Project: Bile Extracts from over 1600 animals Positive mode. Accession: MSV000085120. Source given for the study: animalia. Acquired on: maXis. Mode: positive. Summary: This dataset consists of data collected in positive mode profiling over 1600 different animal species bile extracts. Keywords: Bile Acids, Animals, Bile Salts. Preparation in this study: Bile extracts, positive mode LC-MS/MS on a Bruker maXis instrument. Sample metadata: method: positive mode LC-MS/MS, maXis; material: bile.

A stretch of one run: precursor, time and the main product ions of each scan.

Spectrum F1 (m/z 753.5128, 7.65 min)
STRONG [>30%]:
753.5105
MEDIUM [5-30%]:
184.0742
WEAK [<5%]:
133.0969	216.9183	217.0840	218.9182	226.9395	228.8887	231.1456	237.1468	328.2559	421.2453	433.2347	670.3969	750.5053	751.4938

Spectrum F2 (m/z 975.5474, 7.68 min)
STRONG [>30%]:
335.2171	663.3176	975.5502
MEDIUM [5-30%]:
336.2131	351.0807	663.1973	664.2492	664.3176
WEAK [<5%]:
327.2250	353.2259	665.3146

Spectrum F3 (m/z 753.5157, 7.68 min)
STRONG [>30%]:
753.5194
MEDIUM [5-30%]:
184.0753	721.5058	751.5029
WEAK [<5%]:
135.0070	145.0530	146.9315	146.9806	189.1566	221.0998	225.1028	257.1217	317.2390	327.2370	328.2263	340.1056	395.2535	488.1397	592.3026	595.2783	750.4701	751.4417

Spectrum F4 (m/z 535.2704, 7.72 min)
STRONG [>30%]:
535.2659
WEAK [<5%]:
108.0691	199.0480	223.0675	225.1116	231.1329	448.2412	463.2837	476.2480	492.1374	493.2565	506.2159	507.1690	507.2799	533.3476

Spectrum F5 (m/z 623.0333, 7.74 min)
STRONG [>30%]:
477.9892	540.0046	561.2438	621.2679	623.0319
MEDIUM [5-30%]:
289.9402	331.9495	351.9675	373.9657	393.9677	413.9692	415.9680	416.9536	455.9820	457.9793	475.9953	533.2613	540.9967	558.0161	562.2466	593.2827	594.2820

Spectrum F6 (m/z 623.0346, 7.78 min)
STRONG [>30%]:
477.9897	540.0042	558.0187	623.0298
MEDIUM [5-30%]:
287.9430	289.9432	290.9300	329.9510	331.9464	333.9543	351.9558	353.9543	373.9492	391.9757	393.9681	413.9786	415.9746	455.9892	476.0025	539.8931	540.9941	621.2742

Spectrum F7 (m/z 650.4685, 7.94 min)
STRONG [>30%]:
365.2260	648.4617	650.4699
MEDIUM [5-30%]:
337.2342	366.2313	615.2444	647.2420	647.2776	648.2828	648.4053
WEAK [<5%]:
365.1469	647.4841

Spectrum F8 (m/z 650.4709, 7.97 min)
STRONG [>30%]:
365.2257	648.4678	650.4710
MEDIUM [5-30%]:
163.1123	174.9505	203.1884	245.2426	264.2649	270.9731	351.2462	366.2251	430.3293	448.8903	513.0463	540.2248	647.2245	647.2847	647.4382	647.4822	647.5784	648.2735	648.3904

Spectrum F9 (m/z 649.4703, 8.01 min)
STRONG [>30%]:
649.4675
MEDIUM [5-30%]:
121.0263	152.0425	181.0508	183.0029	187.1434	226.9511	232.1828	239.0558	365.2258	366.2252	378.9076	421.2257	552.5143	600.2447	646.3241	646.4591	647.4667

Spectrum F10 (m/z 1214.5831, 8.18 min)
STRONG [>30%]:
607.2894	608.2977
MEDIUM [5-30%]:
609.2966	629.2697

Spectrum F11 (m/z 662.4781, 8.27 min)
STRONG [>30%]:
660.4684	662.4722
MEDIUM [5-30%]:
185.0717	191.1384	200.9502	311.2988	325.1772	659.4159	659.4902
WEAK [<5%]:
107.0899	135.0892	138.0375	363.2218

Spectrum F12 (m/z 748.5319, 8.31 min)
STRONG [>30%]:
184.0731	748.5352
MEDIUM [5-30%]:
185.0723

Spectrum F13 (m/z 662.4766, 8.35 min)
STRONG [>30%]:
662.4739
MEDIUM [5-30%]:
155.0074	184.8866	216.9219	226.9496	311.3032	320.8601	659.4897	660.4363
WEAK [<5%]:
97.0950	203.1858	205.0585	210.9329	311.2701	367.2480	659.6280	660.3273	660.5520

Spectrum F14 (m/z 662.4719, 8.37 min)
STRONG [>30%]:
660.4542	662.4792
MEDIUM [5-30%]:
134.9989	184.8853	270.9738	659.4729	660.3262
WEAK [<5%]:
142.9278	218.9215	253.8741	335.2230

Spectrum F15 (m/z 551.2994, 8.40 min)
STRONG [>30%]:
551.3000
MEDIUM [5-30%]:
449.2312	523.3042	549.2825
WEAK [<5%]:
407.2227	433.2061	435.1736	435.2222	436.2257	436.2618	437.2142	437.2672	438.2730	447.2247	450.2162	463.2488	464.2393	476.2605	519.2555	522.2622	524.3027	536.2762

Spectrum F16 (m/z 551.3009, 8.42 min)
STRONG [>30%]:
551.2986
MEDIUM [5-30%]:
437.2680	523.3049	524.3093	549.2848
WEAK [<5%]:
421.2465	422.2438	435.1494	435.2140	436.2378	438.2696	447.2288	449.1639	449.2317	450.2427	463.2539	464.2509	485.3600	519.2659	522.2682	536.2951	549.2101

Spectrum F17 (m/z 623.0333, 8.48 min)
STRONG [>30%]:
393.9719	477.9943	540.0045	558.0150	623.0347
MEDIUM [5-30%]:
158.9659	226.9406	287.9510	289.9448	291.9432	331.9476	351.9630	373.9694	391.9626	395.9648	413.9550	413.9805	415.9700	455.9883	475.9970	478.9539	541.0135

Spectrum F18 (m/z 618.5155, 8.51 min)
STRONG [>30%]:
348.2503	366.2657	477.9908	540.0082
MEDIUM [5-30%]:
137.1373	312.9301	331.9597	349.2628	350.2631	360.2181	360.2502	362.2735	367.2683	371.9700	393.9647	413.9745	415.9574	455.9896	457.9815	475.9934	557.9244	558.0091

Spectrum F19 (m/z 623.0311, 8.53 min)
STRONG [>30%]:
393.9621	475.9890	477.9902	540.0041	558.0295	623.0322
MEDIUM [5-30%]:
158.9697	287.9476	289.9423	290.9293	329.9495	331.9448	351.9567	353.9618	354.9457	413.9753	415.9680	416.9500	455.9912	457.9783	540.9994	557.9980

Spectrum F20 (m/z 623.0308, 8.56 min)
STRONG [>30%]:
477.9774	540.0047	558.0071	623.0257
MEDIUM [5-30%]:
158.9671	200.9489	226.9521	269.9286	287.9465	291.9353	311.9500	330.2163	331.9574	352.9407	393.9703	413.9705	415.9597	455.9922	457.9649	476.0014	477.9151	541.0115

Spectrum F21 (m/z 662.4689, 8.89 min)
STRONG [>30%]:
662.4781
MEDIUM [5-30%]:
200.9493	252.8709	659.5002	660.4571
WEAK [<5%]:
121.1069	177.0558	213.1114	219.2230	226.9471	244.1685	271.2168	310.8301	313.2898	320.8602	659.4606	659.6047

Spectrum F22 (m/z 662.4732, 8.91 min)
STRONG [>30%]:
660.4557	662.4719
WEAK [<5%]:
134.9999	200.9578	216.9335	219.1400	252.8804	311.2972	334.9672	421.2318	456.7805	659.4804	659.5195

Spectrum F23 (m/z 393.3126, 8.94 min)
STRONG [>30%]:
268.1820	393.3102
MEDIUM [5-30%]:
183.1173	197.1335	223.1425	224.1418	241.1507	253.1584	267.1696	269.1846
WEAK [<5%]:
109.1054	209.1300	211.1461	251.1758	254.1626

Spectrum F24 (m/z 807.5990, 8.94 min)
STRONG [>30%]:
415.2909
MEDIUM [5-30%]:
146.9804	184.0756	200.9538	216.9267	226.9482	270.9670	415.2036	416.2376	416.3006	417.2957	433.2467	433.3004	434.3090	469.3643	627.5397
WEAK [<5%]:
135.0043	421.1854	605.5148	626.5047

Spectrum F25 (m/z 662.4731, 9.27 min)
STRONG [>30%]:
662.4715
MEDIUM [5-30%]:
135.0072	158.9620	197.0294	200.9550	216.9214	226.9522	252.8671	256.9666	592.5125	593.4802	659.4390	659.5454	660.4515

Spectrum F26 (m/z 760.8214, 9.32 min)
STRONG [>30%]:
158.9629	184.0732	216.9230	226.9524
MEDIUM [5-30%]:
135.0080	184.0390	200.9517	218.9200	227.9414	284.9094	294.9339	352.8987	354.8954	362.9191	420.9101
WEAK [<5%]:
146.9737	216.8593	222.8765	286.9651	422.9685	583.2236	622.5392

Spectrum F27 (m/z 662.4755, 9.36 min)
STRONG [>30%]:
662.4726
MEDIUM [5-30%]:
134.9832	158.9492	158.9682	177.1677	200.9562	206.9012	216.9232	226.9498	242.9504	270.9818	311.2910	320.8669	336.9221	477.8894	659.4419	660.4694

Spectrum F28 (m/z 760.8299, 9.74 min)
STRONG [>30%]:
184.0737	216.9228	226.9553
MEDIUM [5-30%]:
97.1070	135.0049	158.9639	200.9558	218.9158	270.9713	294.9308	335.2130	336.2259	352.9066	354.8947	362.8882	371.0944	420.8845	421.2169	422.8848	472.9012	488.8750	758.6038

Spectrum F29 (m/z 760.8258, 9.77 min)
STRONG [>30%]:
216.9230	226.9512
MEDIUM [5-30%]:
135.0031	158.9654	176.0714	184.0706	200.9510	216.8714	218.9225	226.9216	227.9581	284.9062	294.9446	352.8697	352.8958	354.8936	420.8606	430.9067	757.6068
WEAK [<5%]:
362.9269	648.4242	691.4246

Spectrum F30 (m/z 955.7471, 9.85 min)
STRONG [>30%]:
226.9517
MEDIUM [5-30%]:
158.9634	200.9342	200.9544	216.9201	294.9486	297.2386	335.2115	352.8805	354.8952	420.8808	430.9023	488.8755	685.4252	686.4177
WEAK [<5%]:
226.8958	293.1293	294.2475	362.9194	422.9498	559.4863	672.4980

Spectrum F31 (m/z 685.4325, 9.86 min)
STRONG [>30%]:
685.4326

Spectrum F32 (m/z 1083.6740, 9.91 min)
STRONG [>30%]:
421.2306
MEDIUM [5-30%]:
216.9266	226.9539	422.2321

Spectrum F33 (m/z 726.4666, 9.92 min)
STRONG [>30%]:
685.4362	686.4374
MEDIUM [5-30%]:
687.4427

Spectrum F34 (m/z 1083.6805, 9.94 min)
STRONG [>30%]:
421.2308
MEDIUM [5-30%]:
216.9211	226.9539	270.9789	336.9387	421.1444	422.2344	423.2356
WEAK [<5%]:
158.9593	352.8952	420.8839	422.1534

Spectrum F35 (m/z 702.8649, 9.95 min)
STRONG [>30%]:
158.9655	226.9510
MEDIUM [5-30%]:
134.9957	216.9252	294.9324	362.9258	430.9175
WEAK [<5%]:
162.0558	227.9541	421.2243	479.0638	700.5986

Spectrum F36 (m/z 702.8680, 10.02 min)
STRONG [>30%]:
226.9485
MEDIUM [5-30%]:
158.9651	176.0719	226.8971	362.9271
WEAK [<5%]:
134.9974

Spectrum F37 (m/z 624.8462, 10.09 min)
STRONG [>30%]:
216.9230	226.9488	622.0288
MEDIUM [5-30%]:
158.9422	158.9627	200.9547	218.9170	287.9462	290.9253	413.9657	421.2224	477.9806	539.9585	540.0131	558.0171	623.0290
WEAK [<5%]:
217.9279	393.9297	455.9813	475.9957	541.0074	621.8890

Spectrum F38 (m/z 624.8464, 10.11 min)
STRONG [>30%]:
216.9185	226.9498	622.0266	623.0333
MEDIUM [5-30%]:
158.9679	218.9155	226.9086	294.9359	393.9667	415.9804	421.2163	477.9792	539.9915	558.0292	622.9714
WEAK [<5%]:
291.9422	455.9776	621.8622

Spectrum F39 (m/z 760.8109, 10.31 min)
STRONG [>30%]:
216.9211	226.9486
MEDIUM [5-30%]:
156.9935	158.9644	162.0515	176.1019	184.0781	200.9570	217.9271	218.9176	227.9631	232.9182	294.9329	336.9350	352.8919	354.8788	362.9380	420.8831	421.2118	442.8990	501.3232	693.4387

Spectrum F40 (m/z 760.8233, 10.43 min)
STRONG [>30%]:
216.9233	226.9525
MEDIUM [5-30%]:
135.0032	158.9638	176.0662	184.0722	200.9478	218.9180	270.9747	284.9132	294.9424	352.8823	354.9012	362.9365	365.2442	420.8852	421.2334	430.9217	690.5979	692.5165

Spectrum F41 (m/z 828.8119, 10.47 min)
STRONG [>30%]:
216.9215	226.9523
MEDIUM [5-30%]:
158.9657	167.0755	200.9545	218.9194	226.9082	228.9567	284.9019	294.9210	318.2035	334.9656	352.8959	362.9231	420.8864	421.2022	422.8540	430.9062	556.8188	690.5984	824.8010	825.6696

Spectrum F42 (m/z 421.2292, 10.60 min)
STRONG [>30%]:
146.9819	203.0412	221.0528	321.1395	421.2282
MEDIUM [5-30%]:
148.9928	149.0249	158.9582	216.9266	322.1382
WEAK [<5%]:
120.9666	164.9877	216.9072	217.0808	223.0586	242.1841	361.2114

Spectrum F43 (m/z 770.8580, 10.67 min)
STRONG [>30%]:
226.9523
MEDIUM [5-30%]:
158.9658	294.9375	362.9253	430.9121

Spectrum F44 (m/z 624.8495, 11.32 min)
STRONG [>30%]:
226.9517	622.0308
MEDIUM [5-30%]:
158.9621	200.9533	216.8883	216.9249	270.9795	352.9065	421.2383	539.9955	541.0031	621.9477	623.0352
WEAK [<5%]:
134.0202	217.0831	284.9498	353.8994	421.2012	477.9877	558.0204	622.4591	622.8919

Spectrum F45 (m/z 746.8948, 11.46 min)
STRONG [>30%]:
135.0029	200.9545	226.9487	270.9758
MEDIUM [5-30%]:
132.9883	158.9662	200.9254	202.9844	204.0508	268.9427	270.9270	294.9317	295.1093	336.9276	338.9624	343.0417	404.9180	406.9564	491.2433	676.4514	676.5224	743.6883

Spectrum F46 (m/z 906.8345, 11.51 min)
STRONG [>30%]:
226.9522
MEDIUM [5-30%]:
158.9643	294.9395	362.9243	430.9182	498.9062	566.8906	634.4654
WEAK [<5%]:
227.9475	294.9116	298.0204	635.4411

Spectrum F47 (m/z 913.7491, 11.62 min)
STRONG [>30%]:
226.9491	913.7538
MEDIUM [5-30%]:
135.0064	146.9861	158.9635	260.9527	270.9744	298.0218	302.9715	321.2438	322.2440	428.0052	435.1651	615.4483	615.4991	657.5090
WEAK [<5%]:
97.1047	200.9535	294.9346	362.9272	409.0581	421.1935

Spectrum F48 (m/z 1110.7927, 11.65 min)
STRONG [>30%]:
226.9507	362.9306	430.9105
MEDIUM [5-30%]:
158.9366	158.9726	226.9122	294.9122	294.9439	298.0249	362.8698	430.1794	430.8141	498.8885	498.9093	566.8841	634.8185	634.8793	702.8398	770.7968	770.8436
WEAK [<5%]:
480.8975	838.8267

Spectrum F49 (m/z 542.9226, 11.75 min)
STRONG [>30%]:
135.0018	200.9529
MEDIUM [5-30%]:
134.0136	134.9446	158.9699	180.9561	200.9154	202.0921	202.9852	203.0284	205.0471	226.9489	269.9826	270.9774

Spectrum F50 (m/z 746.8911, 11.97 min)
STRONG [>30%]:
135.0056	200.9558	226.9502	270.9761
MEDIUM [5-30%]:
134.0172	140.9718	158.9662	200.9103	202.9837	269.9547	270.0041	272.0688	336.9226	338.8854	406.9438
WEAK [<5%]:
270.9357

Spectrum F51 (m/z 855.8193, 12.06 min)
STRONG [>30%]:
226.9504
MEDIUM [5-30%]:
134.9978	158.9557	162.0299	200.9445	227.9470	243.9402	294.9376	311.9258	312.0079	312.0367	362.9313	377.2597	379.9160	382.9685	430.9140	447.8389	447.9097	498.9350
WEAK [<5%]:
207.0866	315.0089	512.8859

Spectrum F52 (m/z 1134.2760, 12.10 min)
STRONG [>30%]:
226.9528	1134.2750
MEDIUM [5-30%]:
158.9683	239.0758	239.0999	270.9741	354.8988	361.0356	362.8940	362.9277	420.8823	421.2298	430.9335	635.4449	692.8300
WEAK [<5%]:
200.9466	228.9584	240.0822	295.1010	352.8913	437.8698	799.7847

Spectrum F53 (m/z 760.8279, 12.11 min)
STRONG [>30%]:
216.9235	226.9523
MEDIUM [5-30%]:
135.0050	158.9173	158.9388	158.9632	184.0741	200.9458	218.8875	218.9219	227.9563	244.9824	270.9524	270.9786	294.9191	294.9351	352.8896	354.8872	362.9241	420.8830	422.8854	634.4489

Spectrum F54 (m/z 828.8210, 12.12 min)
STRONG [>30%]:
216.9239	226.9524
MEDIUM [5-30%]:
135.0035	158.9672	200.9549	218.9151	227.9573	270.9738	284.9126	294.9416	336.9292	352.8919	354.9031	362.9342	420.8461	420.8818	634.4323
WEAK [<5%]:
105.0451	241.1431	430.9121

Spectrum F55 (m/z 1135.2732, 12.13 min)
STRONG [>30%]:
226.9541	1133.2772	1135.2832
MEDIUM [5-30%]:
158.9667	175.0363	216.9133	243.9445	270.9793	294.9325	362.9243	430.9114	472.9047	624.8096	1133.1379
WEAK [<5%]:
200.9520	420.8854	421.2328	429.0745	432.9600	453.8528	592.8159	1132.9785

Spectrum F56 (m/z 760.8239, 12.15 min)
STRONG [>30%]:
184.0745	216.9263	226.9527
MEDIUM [5-30%]:
158.9637	174.9556	186.0781	195.0003	200.9522	216.8753	218.9246	270.9697	294.9320	352.8961	354.9075	362.9366	577.4922	634.4327
WEAK [<5%]:
162.0175	217.9230	217.9438	354.8783	379.9127

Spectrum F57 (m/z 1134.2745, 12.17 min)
STRONG [>30%]:
226.9486	1134.2711
MEDIUM [5-30%]:
158.9636	200.9521	216.9227	294.9395	352.8994	362.8865
WEAK [<5%]:
227.9507	239.0899	243.9453	336.9378	362.9266	382.9363	404.9203	420.8813	421.8984	430.9291	463.8939	498.8553	658.8281	692.8031

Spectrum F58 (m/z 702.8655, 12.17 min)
STRONG [>30%]:
158.9642	226.9505
MEDIUM [5-30%]:
294.9378	634.4471	635.4476
WEAK [<5%]:
635.3774	636.4746

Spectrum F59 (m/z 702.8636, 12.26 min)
STRONG [>30%]:
226.9512
MEDIUM [5-30%]:
158.9649	362.9242
WEAK [<5%]:
430.9190

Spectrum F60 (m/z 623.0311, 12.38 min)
STRONG [>30%]:
477.9882	540.0084	558.0201	623.0339
MEDIUM [5-30%]:
125.9943	247.9337	287.9496	289.9300	290.9292	329.9539	331.9498	351.9534	353.9347	393.9676	413.9672	415.9725	455.9879	457.9813	475.9902	478.9787	539.9025	541.0031
